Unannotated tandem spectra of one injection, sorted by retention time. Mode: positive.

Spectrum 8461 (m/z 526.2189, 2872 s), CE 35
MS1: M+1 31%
{494.204   999}

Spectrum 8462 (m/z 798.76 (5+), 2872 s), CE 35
{950.877   33, 955.865   52, 958.439   49, 961.707   51, 965.341   654, 969.359   56, 973.301   830, 980.335   185, 1950.627   41, 1986.500   194, 1988.501   34, 1990.897   158, 1992.861   999, 1998.621   42}

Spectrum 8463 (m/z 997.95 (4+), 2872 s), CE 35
{950.861   216, 951.541   906, 965.321   351, 973.248   275, 986.464   251, 1192.027   206, 1201.321   999, 1202.049   456, 1297.271   384, 1917.516   251, 1959.327   344, 1966.889   258, 1988.064   399, 1991.856   200}

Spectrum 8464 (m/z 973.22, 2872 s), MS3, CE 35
{875.140   200, 914.989   219, 919.796   163, 921.964   919, 926.294   999, 926.944   510, 931.328   126, 933.457   176, 936.187   141, 940.436   532, 944.984   330, 953.688   270, 957.826   384, 961.842   622}

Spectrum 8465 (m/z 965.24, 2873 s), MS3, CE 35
{907.270   239, 910.961   159, 918.669   677, 921.345   224, 922.629   316, 930.116   204, 932.325   426, 933.381   189, 936.512   202, 940.036   284, 940.929   455, 941.916   193, 949.247   417, 953.893   999}

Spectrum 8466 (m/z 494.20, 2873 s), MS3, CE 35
{313.149   37, 325.215   48, 353.148   999, 450.255   32, 452.298   38, 466.272   97, 476.317   76}

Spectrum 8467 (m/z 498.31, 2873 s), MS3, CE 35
{149.909   33, 247.992   69, 261.130   106, 313.140   77, 345.053   249, 358.392   39, 466.259   999}

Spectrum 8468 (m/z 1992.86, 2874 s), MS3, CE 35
{1696.792   214, 1785.164   465, 1848.568   485, 1890.453   307, 1918.371   302, 1937.331   582, 1949.373   246, 1951.941   689, 1953.792   219, 1955.064   226, 1957.307   518, 1960.742   999, 1981.824   222, 1987.250   423}

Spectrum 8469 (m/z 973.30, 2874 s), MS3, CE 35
{894.110   77, 914.929   61, 919.521   169, 920.310   104, 921.809   257, 926.625   999, 929.847   59, 933.595   55, 934.296   60, 936.407   79, 940.163   125, 945.674   102, 954.115   93, 961.923   146}

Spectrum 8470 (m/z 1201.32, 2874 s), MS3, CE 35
{1118.747   215, 1129.975   824, 1139.323   992, 1146.010   282, 1146.792   215, 1150.462   225, 1159.191   153, 1171.997   160, 1175.771   152, 1180.573   372, 1181.395   166, 1185.817   367, 1186.578   999, 1191.850   257}

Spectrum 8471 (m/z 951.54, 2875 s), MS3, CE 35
{840.818   72, 897.445   103, 900.362   331, 904.391   999, 907.934   130, 910.045   231, 911.528   141, 913.982   106, 918.468   460, 923.127   409, 926.747   810, 928.078   136, 938.217   98, 940.416   430}

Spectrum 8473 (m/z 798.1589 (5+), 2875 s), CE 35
{783.639   59, 955.662   106, 958.236   53, 960.891   64, 961.799   51, 965.202   824, 968.669   48, 969.690   78, 973.188   999, 980.159   252, 1981.340   68, 1982.797   81, 1989.371   70, 1995.724   185}

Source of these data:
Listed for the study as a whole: food metagenome, blank sample
MS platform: LTQ-FT (Thermo Fisher Scientific)
This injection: organism: food metagenome; food: Tofu
Dataset: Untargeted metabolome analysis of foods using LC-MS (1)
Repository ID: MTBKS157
